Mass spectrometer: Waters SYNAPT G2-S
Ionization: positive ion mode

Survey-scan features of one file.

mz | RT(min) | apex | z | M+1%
114.0923 | 1.65 | 2.6e3 | - | -
383.2439 | 1.67 | 3.5e3 | - | -
372.2056 | 1.69 | 3.2e3 | - | -
491.2095 | 1.69 | 2.4e3 | - | -
365.2004 | 1.71 | 7.2e3 | - | -
767.3456 | 1.71 | 2.7e3 | - | -
220.1790 | 1.71 | 2.4e3 | - | -
219.1370 | 1.71 | 2.4e3 | - | -
452.2843 | 1.72 | 3.1e3 | - | -
397.2042 | 1.72 | 3.1e3 | - | -
721.4775 | 1.72 | 2.7e3 | - | -
327.2295 | 1.76 | 3.1e3 | - | -
340.1718 | 1.78 | 3.2e3 | - | -
202.8734 | 1.78 | 2.6e3 | - | -
331.1783 | 1.79 | 2.5e3 | - | -
299.1909 | 1.81 | 3.2e3 | - | -
357.1728 | 1.81 | 2.9e3 | - | -
369.1266 | 1.81 | 2.9e3 | - | -
583.3975 | 1.81 | 2.8e3 | - | -
368.2073 | 1.81 | 2.7e3 | - | -
843.3986 | 1.81 | 2.7e3 | - | -
537.4881 | 1.81 | 2.5e3 | - | -
638.9698 | 1.81 | 2.4e3 | - | -
537.3596 | 1.84 | 5.9e3 | - | -
409.1342 | 1.84 | 3.2e3 | - | -
639.5742 | 1.86 | 2.6e3 | - | -
339.2214 | 1.86 | 2.2e3 | - | -
506.1314 | 1.88 | 2.7e3 | - | -
397.2031 | 1.88 | 2.7e3 | - | -
860.6107 | 1.88 | 2.4e3 | - | -
